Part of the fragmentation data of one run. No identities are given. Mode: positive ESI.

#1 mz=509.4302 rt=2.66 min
mz 123.1494; rel 5
mz 154.0905; rel 29
mz 356.2920; rel 100
mz 427.0958; rel 4
mz 477.2267; rel 6
mz 478.4387; rel 31
mz 491.3066; rel 3

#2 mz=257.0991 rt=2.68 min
mz 88.9629; rel 24
mz 117.0169; rel 23
mz 123.1264; rel 55
mz 140.9315; rel 26
mz 142.0963; rel 25
mz 143.1527; rel 46
mz 153.0584; rel 16
mz 158.9781; rel 88
mz 193.0494; rel 47
mz 195.0327; rel 19
mz 197.0066; rel 37
mz 201.0329; rel 14
mz 213.8836; rel 17
mz 225.1424; rel 32
mz 227.1896; rel 17
mz 229.1162; rel 22
mz 238.2583; rel 70
mz 239.1377; rel 100

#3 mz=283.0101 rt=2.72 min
mz 88.9954; rel 57
mz 132.9375; rel 100
mz 177.0067; rel 90
mz 195.1188; rel 16
mz 221.0114; rel 9
mz 239.1222; rel 11
mz 255.1266; rel 5
mz 265.0901; rel 28
mz 266.1303; rel 13

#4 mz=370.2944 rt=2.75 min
mz 81.1126; rel 12
mz 95.0889; rel 4
mz 123.0637; rel 100
mz 149.0544; rel 3
mz 154.1060; rel 35
mz 161.0459; rel 6
mz 163.1876; rel 5
mz 189.1854; rel 3
mz 190.2020; rel 4
mz 199.1649; rel 27
mz 217.1105; rel 11
mz 243.2028; rel 4
mz 258.7579; rel 5
mz 335.3861; rel 4
mz 338.1536; rel 7
mz 352.3688; rel 5
mz 353.2083; rel 10
mz 370.2993; rel 90

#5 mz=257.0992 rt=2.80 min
mz 85.0126; rel 6
mz 91.1015; rel 4
mz 111.0856; rel 5
mz 117.0879; rel 36
mz 130.9961; rel 13
mz 140.1761; rel 4
mz 155.0539; rel 6
mz 155.8573; rel 13
mz 159.0427; rel 100
mz 181.1042; rel 4
mz 183.1404; rel 12
mz 197.1011; rel 6
mz 211.1254; rel 16
mz 212.1104; rel 5
mz 225.2586; rel 11
mz 239.2879; rel 57
mz 240.2111; rel 11
mz 241.2081; rel 6

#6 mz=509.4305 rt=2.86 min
mz 154.0466; rel 31
mz 356.2325; rel 100
mz 357.1950; rel 4
mz 478.3160; rel 26

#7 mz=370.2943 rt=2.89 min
mz 81.1166; rel 13
mz 123.0309; rel 100
mz 154.0674; rel 46
mz 189.1667; rel 3
mz 199.1483; rel 25
mz 217.1389; rel 10
mz 233.2127; rel 4
mz 283.1938; rel 3
mz 339.2676; rel 8

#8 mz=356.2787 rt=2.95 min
mz 81.0080; rel 18
mz 95.0810; rel 7
mz 123.0131; rel 100
mz 135.0401; rel 8
mz 140.1267; rel 65
mz 154.0316; rel 35
mz 159.0694; rel 5
mz 169.9077; rel 5
mz 199.0538; rel 10
mz 230.1904; rel 5
mz 256.1705; rel 7
mz 257.0890; rel 10
mz 285.9907; rel 12
mz 297.1036; rel 12
mz 325.1957; rel 12
mz 338.2115; rel 17
mz 339.1826; rel 16
mz 349.1625; rel 5

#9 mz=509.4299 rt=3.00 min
mz 154.0075; rel 27
mz 356.2242; rel 100
mz 357.2577; rel 4
mz 478.3030; rel 27
mz 491.2783; rel 3

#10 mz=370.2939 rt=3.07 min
mz 81.0283; rel 14
mz 95.0683; rel 4
mz 98.0286; rel 10
mz 120.9906; rel 6
mz 122.9951; rel 100
mz 147.1129; rel 4
mz 149.0111; rel 5
mz 154.0512; rel 53
mz 199.0523; rel 33
mz 217.0707; rel 11
mz 243.1340; rel 3
mz 339.2000; rel 9
mz 352.1846; rel 3
mz 353.2090; rel 3

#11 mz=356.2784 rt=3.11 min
mz 79.1080; rel 4
mz 98.1209; rel 4
mz 123.0530; rel 100
mz 140.1860; rel 81
mz 145.1074; rel 6
mz 170.0272; rel 4
mz 185.0147; rel 11
mz 198.0970; rel 8
mz 199.1064; rel 14
mz 217.0180; rel 4
mz 298.0417; rel 6
mz 299.2901; rel 4
mz 320.3567; rel 4
mz 325.2910; rel 11
mz 338.3564; rel 21
mz 339.2833; rel 14

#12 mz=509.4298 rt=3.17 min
mz 154.0145; rel 26
mz 356.2241; rel 100
mz 357.1792; rel 5
mz 478.3184; rel 24
mz 491.1971; rel 3

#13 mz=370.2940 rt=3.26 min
mz 81.0281; rel 10
mz 98.0265; rel 10
mz 123.0240; rel 100
mz 154.0760; rel 41
mz 199.0276; rel 25
mz 217.0496; rel 9
mz 243.1722; rel 5
mz 339.1920; rel 9
mz 353.1755; rel 3

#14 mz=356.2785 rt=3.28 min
mz 81.1162; rel 15
mz 123.0492; rel 100
mz 140.0677; rel 33
mz 141.1349; rel 4
mz 154.1705; rel 20
mz 185.1841; rel 8
mz 199.1861; rel 11
mz 286.1900; rel 12
mz 296.2509; rel 4
mz 298.0939; rel 5
mz 302.1486; rel 3
mz 321.2140; rel 6
mz 322.3072; rel 5
mz 325.3067; rel 6
mz 338.3154; rel 9
mz 339.2656; rel 12
mz 347.2612; rel 5
mz 356.2808; rel 43

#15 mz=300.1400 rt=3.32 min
mz 67.0159; rel 3
mz 86.0309; rel 100
mz 112.1289; rel 6
mz 123.1139; rel 13
mz 168.0001; rel 11
mz 169.1439; rel 5
mz 171.0987; rel 5
mz 197.0938; rel 5
mz 219.1602; rel 4
mz 241.2063; rel 9
mz 242.0865; rel 7
mz 280.2499; rel 8
mz 282.2515; rel 23
mz 283.1211; rel 97

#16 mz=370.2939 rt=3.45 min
mz 81.1024; rel 12
mz 95.0992; rel 5
mz 98.0694; rel 11
mz 123.0195; rel 100
mz 135.0924; rel 4
mz 154.0627; rel 28
mz 199.1492; rel 28
mz 217.2570; rel 7
mz 339.2732; rel 6
mz 352.3137; rel 4

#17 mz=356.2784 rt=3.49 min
mz 95.1058; rel 3
mz 123.0550; rel 100
mz 140.1738; rel 96
mz 171.0027; rel 5
mz 199.1880; rel 11
mz 217.1309; rel 3
mz 256.1469; rel 3
mz 297.9998; rel 4
mz 338.2731; rel 17

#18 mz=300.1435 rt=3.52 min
mz 91.1047; rel 3
mz 160.1898; rel 15
mz 164.8847; rel 4
mz 199.0519; rel 9
mz 215.1087; rel 3
mz 218.0991; rel 3
mz 219.0043; rel 3
mz 242.1817; rel 4
mz 243.1673; rel 6
mz 254.2021; rel 3
mz 255.3069; rel 6
mz 258.7973; rel 3
mz 264.2434; rel 4
mz 272.1063; rel 14
mz 283.1768; rel 100
mz 300.1400; rel 40

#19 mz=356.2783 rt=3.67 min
mz 95.0497; rel 9
mz 98.0976; rel 7
mz 123.0205; rel 100
mz 123.9973; rel 5
mz 140.0728; rel 90
mz 149.0712; rel 8
mz 154.1768; rel 40
mz 185.1983; rel 5
mz 199.1444; rel 27
mz 203.1302; rel 6
mz 228.8791; rel 4
mz 255.9075; rel 6
mz 297.0743; rel 5
mz 299.1815; rel 5
mz 300.2945; rel 5
mz 338.1979; rel 19
mz 339.1561; rel 13
mz 339.8751; rel 6

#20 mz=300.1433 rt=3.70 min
mz 115.9303; rel 8
mz 150.1479; rel 4
mz 186.0199; rel 12
mz 191.2351; rel 5
mz 200.1014; rel 5
mz 209.0377; rel 6
mz 217.9042; rel 5
mz 238.0422; rel 5
mz 239.1960; rel 6
mz 241.1087; rel 8
mz 242.1673; rel 5
mz 256.0105; rel 4
mz 258.2487; rel 3
mz 264.0954; rel 16
mz 272.1119; rel 19
mz 282.1639; rel 15
mz 283.1594; rel 100
mz 283.7702; rel 16

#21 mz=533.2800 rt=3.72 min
mz 349.3761; rel 12
mz 379.2269; rel 13
mz 417.1781; rel 10
mz 443.1826; rel 12
mz 448.9887; rel 24
mz 450.9964; rel 25
mz 465.1762; rel 77
mz 469.1953; rel 38
mz 471.4204; rel 10
mz 473.1934; rel 31
mz 474.1079; rel 10
mz 475.0695; rel 15
mz 490.7035; rel 12
mz 495.2849; rel 10
mz 497.3186; rel 43
mz 501.2148; rel 74
mz 515.2466; rel 100
mz 516.1956; rel 8

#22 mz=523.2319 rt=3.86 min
mz 128.9536; rel 50
mz 136.0380; rel 35
mz 168.1372; rel 68
mz 205.7696; rel 40
mz 222.0488; rel 37
mz 235.0903; rel 39
mz 319.7207; rel 41
mz 334.8260; rel 42
mz 387.1951; rel 64
mz 389.8599; rel 37
mz 433.1538; rel 75
mz 438.2629; rel 43
mz 465.1767; rel 100
mz 504.5038; rel 68

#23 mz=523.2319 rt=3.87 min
mz 217.1448; rel 4
mz 241.1537; rel 4
mz 290.7754; rel 4
mz 308.3687; rel 3
mz 438.2062; rel 4
mz 463.2413; rel 15
mz 464.3008; rel 9
mz 465.2326; rel 100
mz 465.8849; rel 4
mz 481.0481; rel 6
mz 487.1415; rel 10
mz 491.4558; rel 3
mz 504.5339; rel 23
mz 505.4408; rel 32
mz 506.4362; rel 5
mz 512.1978; rel 6

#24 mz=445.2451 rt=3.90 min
mz 103.9136; rel 17
mz 117.1147; rel 16
mz 128.9550; rel 30
mz 198.1261; rel 17
mz 203.1784; rel 18
mz 204.9388; rel 36
mz 271.2054; rel 27
mz 362.9256; rel 26
mz 385.3058; rel 37
mz 399.3227; rel 23
mz 409.3077; rel 65
mz 427.3195; rel 100

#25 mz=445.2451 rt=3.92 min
mz 243.3022; rel 4
mz 288.1155; rel 4
mz 315.2213; rel 7
mz 319.1245; rel 4
mz 327.1028; rel 5
mz 333.0454; rel 12
mz 343.3483; rel 6
mz 347.9153; rel 4
mz 363.0215; rel 22
mz 385.1518; rel 20
mz 386.9371; rel 7
mz 391.3872; rel 9
mz 399.2753; rel 13
mz 401.2346; rel 7
mz 409.2532; rel 40
mz 426.7120; rel 35
mz 427.3863; rel 100
mz 429.1785; rel 15

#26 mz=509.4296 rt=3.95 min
mz 154.0375; rel 26
mz 356.1891; rel 100
mz 357.1313; rel 3
mz 478.2877; rel 26
mz 491.3190; rel 7

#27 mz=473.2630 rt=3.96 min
mz 118.8814; rel 7
mz 119.0852; rel 24
mz 135.0746; rel 9
mz 198.7758; rel 9
mz 199.0207; rel 24
mz 278.0820; rel 10
mz 280.3366; rel 9
mz 336.3098; rel 10
mz 353.3404; rel 9
mz 357.1478; rel 14
mz 360.6520; rel 8
mz 377.2738; rel 10
mz 409.1749; rel 100
mz 437.3421; rel 20
mz 455.3502; rel 32

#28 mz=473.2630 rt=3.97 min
mz 199.0712; rel 10
mz 241.1349; rel 10
mz 327.2417; rel 11
mz 357.2637; rel 9
mz 363.2458; rel 8
mz 377.3064; rel 20
mz 401.4681; rel 8
mz 409.2428; rel 18
mz 411.4227; rel 9
mz 413.2234; rel 18
mz 415.1461; rel 16
mz 416.0568; rel 8
mz 417.0578; rel 9
mz 419.3623; rel 12
mz 427.3754; rel 8
mz 437.2469; rel 79
mz 454.2656; rel 12
mz 455.3269; rel 100

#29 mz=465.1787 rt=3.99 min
mz 331.1154; rel 5
mz 377.0951; rel 3
mz 387.1491; rel 67
mz 409.0640; rel 38
mz 433.0901; rel 100

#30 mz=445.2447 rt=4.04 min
mz 147.0583; rel 8
mz 240.9391; rel 7
mz 263.1126; rel 5
mz 283.2311; rel 12
mz 293.2256; rel 12
mz 299.2532; rel 7
mz 303.1807; rel 5
mz 315.1946; rel 13
mz 329.2439; rel 18
mz 343.1801; rel 31
mz 381.3331; rel 8
mz 385.2522; rel 26
mz 386.8359; rel 13
mz 401.4771; rel 6
mz 409.3287; rel 39
mz 427.2534; rel 100
mz 429.1000; rel 22
mz 436.8712; rel 18

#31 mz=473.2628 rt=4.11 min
mz 181.0174; rel 16
mz 184.9268; rel 19
mz 191.0788; rel 18
mz 217.9099; rel 23
mz 301.3219; rel 20
mz 344.2768; rel 18
mz 404.0674; rel 19
mz 409.1732; rel 100

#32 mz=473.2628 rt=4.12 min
mz 229.1778; rel 10
mz 231.1727; rel 11
mz 241.0359; rel 12
mz 243.0367; rel 9
mz 357.3516; rel 12
mz 367.2491; rel 12
mz 377.1432; rel 10
mz 381.1060; rel 10
mz 409.0428; rel 23
mz 412.2029; rel 10
mz 413.2017; rel 13
mz 415.2032; rel 38
mz 430.9838; rel 16
mz 435.2054; rel 12
mz 437.2546; rel 46
mz 441.3680; rel 19
mz 454.5554; rel 26
mz 455.3007; rel 100

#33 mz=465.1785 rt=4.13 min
mz 331.1684; rel 5
mz 377.1164; rel 3
mz 387.2107; rel 64
mz 409.1031; rel 44
mz 433.1617; rel 100

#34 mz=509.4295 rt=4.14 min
mz 123.0766; rel 4
mz 154.0232; rel 31
mz 356.1809; rel 100
mz 478.2722; rel 34
mz 491.3384; rel 4

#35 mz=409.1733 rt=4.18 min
mz 331.1637; rel 62
mz 377.1122; rel 100

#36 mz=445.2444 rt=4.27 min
mz 230.1465; rel 5
mz 240.1928; rel 18
mz 269.1476; rel 7
mz 286.9174; rel 8
mz 289.3180; rel 17
mz 307.2891; rel 17
mz 314.9602; rel 21
mz 324.1176; rel 7
mz 363.1059; rel 13
mz 375.2035; rel 22
mz 385.4488; rel 10
mz 387.1083; rel 32
mz 387.8353; rel 11
mz 391.2780; rel 22
mz 409.3372; rel 57
mz 410.2445; rel 9
mz 427.3356; rel 100
mz 429.1781; rel 20

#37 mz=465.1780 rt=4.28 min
mz 331.1911; rel 5
mz 387.1585; rel 66
mz 409.0833; rel 43
mz 433.1240; rel 100

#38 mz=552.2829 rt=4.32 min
mz 101.9052; rel 4
mz 150.0211; rel 4
mz 195.9448; rel 4
mz 317.8061; rel 5
mz 331.1299; rel 41
mz 369.1788; rel 7
mz 376.0771; rel 4
mz 377.0931; rel 16
mz 387.1915; rel 68
mz 396.6535; rel 4
mz 409.1157; rel 27
mz 420.9934; rel 5
mz 433.1527; rel 100
mz 465.1786; rel 67

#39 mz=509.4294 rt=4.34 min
mz 154.0813; rel 29
mz 356.3040; rel 100
mz 357.1131; rel 3
mz 478.3976; rel 26
mz 491.3002; rel 4

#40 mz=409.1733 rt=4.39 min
mz 331.1800; rel 68
mz 353.0541; rel 5
mz 373.2964; rel 3
mz 377.0412; rel 100
mz 391.2854; rel 10

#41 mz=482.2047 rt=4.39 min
mz 116.1320; rel 9
mz 122.8826; rel 9
mz 140.1432; rel 100
mz 190.9640; rel 7
mz 191.9035; rel 8
mz 285.0980; rel 7
mz 339.2502; rel 29
mz 342.2628; rel 23
mz 384.0986; rel 8
mz 453.0916; rel 18

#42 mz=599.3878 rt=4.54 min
mz 166.1513; rel 4
mz 184.1308; rel 58
mz 216.0968; rel 27
mz 298.2154; rel 100
mz 302.1823; rel 9
mz 385.3137; rel 22
mz 459.3497; rel 4
mz 467.3123; rel 13
mz 499.3788; rel 45

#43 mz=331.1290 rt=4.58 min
mz 83.0345; rel 13
mz 100.9791; rel 6
mz 174.9655; rel 77
mz 180.9853; rel 9
mz 227.0254; rel 11
mz 231.0135; rel 43
mz 275.0274; rel 100

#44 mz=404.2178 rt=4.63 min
mz 135.0587; rel 12
mz 163.8969; rel 6
mz 232.9446; rel 18
mz 249.0841; rel 5
mz 266.1713; rel 6
mz 287.2535; rel 8
mz 322.9665; rel 12
mz 329.3380; rel 5
mz 333.1684; rel 13
mz 343.1023; rel 8
mz 345.9643; rel 10
mz 348.2590; rel 22
mz 349.1269; rel 11
mz 360.2814; rel 6
mz 372.1755; rel 7
mz 385.3879; rel 33
mz 386.3666; rel 30
mz 387.3255; rel 100

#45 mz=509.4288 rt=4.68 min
mz 123.1089; rel 4
mz 154.0898; rel 32
mz 356.2687; rel 100
mz 453.1265; rel 20
mz 478.3701; rel 27
mz 491.3730; rel 7

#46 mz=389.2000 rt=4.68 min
mz 175.0149; rel 5
mz 176.0184; rel 4
mz 177.0195; rel 4
mz 232.0808; rel 3
mz 233.0825; rel 3
mz 276.0709; rel 3
mz 277.0726; rel 6
mz 331.1269; rel 3
mz 332.1329; rel 30
mz 333.1349; rel 100
mz 389.1992; rel 14

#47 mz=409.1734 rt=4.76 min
mz 179.0258; rel 8
mz 279.2743; rel 8
mz 283.3109; rel 13
mz 321.3791; rel 17
mz 326.9336; rel 12
mz 331.2430; rel 20
mz 349.2245; rel 29
mz 351.1044; rel 28
mz 363.3861; rel 6
mz 365.4152; rel 32
mz 367.3905; rel 13
mz 373.3193; rel 22
mz 374.2480; rel 7
mz 377.1387; rel 62
mz 379.0468; rel 8
mz 390.3848; rel 21
mz 391.2419; rel 100
mz 392.2296; rel 20

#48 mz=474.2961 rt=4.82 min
mz 307.2338; rel 11
mz 329.2911; rel 9
mz 331.2624; rel 12
mz 345.3882; rel 10
mz 357.2074; rel 15
mz 387.2563; rel 100
mz 389.2539; rel 11
mz 411.3639; rel 10
mz 414.1518; rel 14
mz 415.0159; rel 32
mz 416.2669; rel 11
mz 419.2342; rel 16
mz 437.4488; rel 12
mz 438.3611; rel 14
mz 455.2834; rel 34
mz 456.2938; rel 49
mz 457.2407; rel 53
mz 474.3019; rel 35

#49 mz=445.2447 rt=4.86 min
mz 220.9068; rel 5
mz 223.0097; rel 4
mz 244.1206; rel 3
mz 277.1789; rel 4
mz 315.0992; rel 5
mz 325.2510; rel 4
mz 333.1384; rel 8
mz 360.7943; rel 5
mz 362.9569; rel 15
mz 385.1418; rel 23
mz 386.8564; rel 13
mz 399.2942; rel 11
mz 401.2525; rel 5
mz 409.1922; rel 26
mz 417.3246; rel 5
mz 427.3300; rel 100
mz 428.0320; rel 9
mz 429.0324; rel 25

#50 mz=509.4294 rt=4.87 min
mz 123.0108; rel 3
mz 154.0412; rel 28
mz 356.2029; rel 100
mz 357.1600; rel 3
mz 453.0706; rel 16
mz 478.4073; rel 31
mz 491.2647; rel 6

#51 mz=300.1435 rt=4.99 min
mz 82.0336; rel 4
mz 121.1145; rel 5
mz 167.0516; rel 4
mz 176.1216; rel 6
mz 199.0803; rel 9
mz 212.1014; rel 7
mz 220.1742; rel 10
mz 239.9094; rel 4
mz 242.9218; rel 7
mz 244.1455; rel 100
mz 254.2995; rel 9
mz 255.1813; rel 4
mz 256.2901; rel 11
mz 263.0822; rel 6
mz 272.2852; rel 26
mz 282.1653; rel 22
mz 283.2023; rel 66
mz 296.2601; rel 5

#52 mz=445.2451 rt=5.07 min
mz 202.9150; rel 8
mz 220.9095; rel 11
mz 315.3176; rel 9
mz 333.1543; rel 17
mz 344.8804; rel 11
mz 347.2538; rel 8
mz 361.3008; rel 9
mz 362.9172; rel 9
mz 381.1323; rel 8
mz 385.1021; rel 32
mz 386.8860; rel 17
mz 399.4922; rel 12
mz 403.2129; rel 12
mz 404.1884; rel 8
mz 408.4984; rel 8
mz 409.3091; rel 48
mz 427.3330; rel 100
mz 428.9359; rel 28

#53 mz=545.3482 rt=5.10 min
mz 375.2820; rel 4
mz 423.4192; rel 3
mz 450.1830; rel 3
mz 485.1000; rel 7
mz 487.0291; rel 6
mz 489.1722; rel 3
mz 509.3881; rel 100
mz 527.2950; rel 13

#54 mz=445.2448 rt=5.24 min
mz 177.0406; rel 7
mz 291.1468; rel 6
mz 315.0187; rel 6
mz 327.1944; rel 5
mz 333.1641; rel 22
mz 363.2056; rel 20
mz 385.2202; rel 19
mz 387.0356; rel 10
mz 388.9016; rel 5
mz 391.1672; rel 11
mz 399.2928; rel 10
mz 401.1405; rel 6
mz 403.3126; rel 7
mz 409.2875; rel 26
mz 413.3707; rel 8
mz 427.2733; rel 100
mz 428.3620; rel 8
mz 429.1572; rel 15

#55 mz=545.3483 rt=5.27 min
mz 419.2506; rel 5
mz 478.6591; rel 4
mz 485.1469; rel 6
mz 487.1321; rel 7
mz 501.2540; rel 4
mz 509.3447; rel 100
mz 510.3368; rel 5
mz 513.3534; rel 11
mz 527.5046; rel 7

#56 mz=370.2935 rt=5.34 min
mz 81.0523; rel 7
mz 85.0046; rel 6
mz 98.0025; rel 12
mz 123.0326; rel 100
mz 154.1162; rel 43
mz 199.1461; rel 32
mz 216.9145; rel 8
mz 311.1861; rel 18
mz 339.3021; rel 7
mz 370.2976; rel 97

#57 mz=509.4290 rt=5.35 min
mz 154.1215; rel 25
mz 356.2811; rel 100
mz 453.1857; rel 14
mz 478.3602; rel 32
mz 491.3227; rel 5

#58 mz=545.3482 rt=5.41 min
mz 122.9202; rel 4
mz 347.1266; rel 7
mz 419.2639; rel 4
mz 428.9599; rel 4
mz 441.3531; rel 4
mz 463.1673; rel 5
mz 485.2393; rel 7
mz 487.2750; rel 5
mz 501.3087; rel 9
mz 502.4524; rel 6
mz 509.4042; rel 100
mz 527.3644; rel 17
mz 528.2690; rel 11

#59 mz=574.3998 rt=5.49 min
mz 156.8147; rel 18
mz 214.8533; rel 20
mz 226.8699; rel 19
mz 375.1702; rel 100
mz 431.2322; rel 95
mz 504.1464; rel 19
mz 523.1861; rel 19

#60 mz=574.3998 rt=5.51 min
mz 248.2331; rel 20
mz 431.2406; rel 18
mz 487.2915; rel 94
mz 488.7013; rel 34
mz 492.1798; rel 14
mz 493.0828; rel 16
mz 504.1803; rel 14
mz 511.2803; rel 26
mz 514.0565; rel 26
mz 517.1360; rel 24
mz 530.5386; rel 15
mz 538.2504; rel 41
mz 539.3771; rel 13
mz 542.3806; rel 13
mz 543.2953; rel 17
mz 555.5360; rel 39
mz 556.3665; rel 52
mz 557.2790; rel 100

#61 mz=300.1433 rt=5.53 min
mz 81.0530; rel 5
mz 174.1236; rel 10
mz 184.1015; rel 7
mz 187.1951; rel 15
mz 190.0750; rel 5
mz 201.8668; rel 17
mz 211.2149; rel 7
mz 215.1697; rel 6
mz 225.2794; rel 6
mz 226.2826; rel 21
mz 239.1773; rel 32
mz 240.9238; rel 10
mz 244.1059; rel 14
mz 257.2104; rel 9
mz 258.0942; rel 13
mz 259.0382; rel 8
mz 282.2540; rel 83
mz 283.2541; rel 100

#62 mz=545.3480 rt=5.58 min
mz 186.0558; rel 8
mz 291.2931; rel 5
mz 413.1757; rel 3
mz 417.4832; rel 7
mz 444.3768; rel 6
mz 446.2863; rel 5
mz 461.0557; rel 3
mz 463.2705; rel 5
mz 485.2513; rel 10
mz 487.1011; rel 5
mz 509.4142; rel 100
mz 517.3705; rel 7
mz 526.5124; rel 6
mz 527.4664; rel 14

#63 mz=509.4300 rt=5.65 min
mz 123.0606; rel 4
mz 154.0472; rel 32
mz 339.3069; rel 3
mz 356.2295; rel 100
mz 453.1503; rel 29
mz 454.2068; rel 5
mz 478.3379; rel 28
mz 491.3085; rel 6

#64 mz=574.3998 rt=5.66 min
mz 124.1039; rel 9
mz 133.0857; rel 13
mz 145.8110; rel 10
mz 201.2416; rel 12
mz 220.9843; rel 12
mz 245.1523; rel 10
mz 375.1718; rel 100
mz 431.2338; rel 96
mz 475.8052; rel 15
mz 487.2932; rel 32
mz 550.3859; rel 9
mz 571.4199; rel 12

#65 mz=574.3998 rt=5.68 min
mz 319.2640; rel 6
mz 378.0908; rel 7
mz 431.2190; rel 33
mz 458.3488; rel 10
mz 487.2601; rel 100
mz 514.3148; rel 21
mz 515.2155; rel 9
mz 517.0273; rel 15
mz 530.4836; rel 10
mz 532.1089; rel 8
mz 539.2560; rel 9
mz 541.4272; rel 8
mz 542.4153; rel 11
mz 555.4110; rel 32
mz 556.4573; rel 74
mz 557.4289; rel 69
mz 565.4094; rel 15
mz 574.3979; rel 60

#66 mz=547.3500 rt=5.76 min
mz 121.0640; rel 45
mz 133.0855; rel 100
mz 165.0912; rel 39
mz 184.8677; rel 36
mz 323.1505; rel 59
mz 325.0007; rel 37
mz 329.1979; rel 31
mz 361.1473; rel 30
mz 363.9258; rel 32
mz 371.1638; rel 59
mz 376.1664; rel 38
mz 409.1912; rel 29
mz 414.9644; rel 33
mz 430.1791; rel 38
mz 455.1809; rel 66
mz 477.3933; rel 40
mz 482.3149; rel 28
mz 528.5048; rel 68

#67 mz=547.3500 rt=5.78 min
mz 221.2510; rel 6
mz 305.1711; rel 9
mz 323.2163; rel 18
mz 371.2026; rel 9
mz 433.3469; rel 6
mz 455.0937; rel 11
mz 462.3792; rel 7
mz 487.1015; rel 46
mz 488.1379; rel 16
mz 489.0475; rel 9
mz 504.1942; rel 7
mz 509.4191; rel 47
mz 511.3266; rel 15
mz 515.3420; rel 16
mz 529.2479; rel 100
mz 530.3668; rel 76
mz 538.4877; rel 66
mz 539.2981; rel 6

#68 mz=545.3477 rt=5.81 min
mz 183.9693; rel 10
mz 186.1434; rel 5
mz 262.0608; rel 6
mz 319.2609; rel 5
mz 368.0688; rel 4
mz 374.1292; rel 6
mz 457.3647; rel 5
mz 459.2496; rel 3
mz 460.3952; rel 13
mz 484.1849; rel 7
mz 485.2724; rel 15
mz 509.4749; rel 100
mz 526.4369; rel 10
mz 527.3992; rel 53
mz 528.1442; rel 3

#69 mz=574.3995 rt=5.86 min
mz 375.1841; rel 5
mz 378.2125; rel 4
mz 419.3730; rel 12
mz 420.3841; rel 11
mz 431.1302; rel 23
mz 451.3297; rel 27
mz 452.3839; rel 33
mz 487.2183; rel 100
mz 493.2301; rel 5
mz 514.2623; rel 7
mz 516.3040; rel 10
mz 517.0861; rel 5
mz 538.3580; rel 6
mz 541.4058; rel 17
mz 542.3423; rel 6
mz 555.3556; rel 17
mz 556.4368; rel 31
mz 557.3058; rel 20

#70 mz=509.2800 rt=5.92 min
mz 154.0640; rel 4
mz 339.2312; rel 1
mz 356.2285; rel 16
mz 453.1466; rel 20
mz 454.1498; rel 1
mz 478.3458; rel 5
mz 491.3236; rel 1
mz 509.2751; rel 100

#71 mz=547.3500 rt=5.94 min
mz 309.2139; rel 8
mz 363.1266; rel 5
mz 364.1885; rel 5
mz 371.1827; rel 6
mz 431.2669; rel 15
mz 432.2879; rel 7
mz 487.2218; rel 53
mz 488.2032; rel 35
mz 502.6722; rel 5
mz 503.4025; rel 9
mz 509.3661; rel 6
mz 515.2178; rel 14
mz 516.6301; rel 7
mz 525.2706; rel 8
mz 528.4139; rel 37
mz 529.3245; rel 100
mz 530.2206; rel 61
mz 538.3246; rel 8

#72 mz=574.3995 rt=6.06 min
mz 387.4129; rel 7
mz 417.3521; rel 7
mz 431.2167; rel 17
mz 459.2410; rel 9
mz 481.1379; rel 67
mz 481.7592; rel 14
mz 487.3287; rel 43
mz 489.4607; rel 7
mz 514.2045; rel 12
mz 516.2232; rel 100
mz 517.2605; rel 7
mz 520.3735; rel 8
mz 530.2394; rel 8
mz 542.4379; rel 11
mz 555.4926; rel 24
mz 556.3539; rel 33
mz 557.2501; rel 25
mz 565.6553; rel 13

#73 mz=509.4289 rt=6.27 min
mz 154.0709; rel 24
mz 356.2424; rel 100
mz 478.3213; rel 29
mz 491.4137; rel 5

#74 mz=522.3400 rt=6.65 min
mz 184.0179; rel 71
mz 185.0176; rel 29
mz 186.0179; rel 23
mz 457.4209; rel 4
mz 458.4255; rel 5
mz 467.3327; rel 5
mz 468.3484; rel 6
mz 485.3339; rel 7
mz 486.3398; rel 10
mz 502.3529; rel 3
mz 503.3743; rel 16
mz 504.3012; rel 100

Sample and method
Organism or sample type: Homo sapiens
Acquired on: LTQ Velos ETD
Sample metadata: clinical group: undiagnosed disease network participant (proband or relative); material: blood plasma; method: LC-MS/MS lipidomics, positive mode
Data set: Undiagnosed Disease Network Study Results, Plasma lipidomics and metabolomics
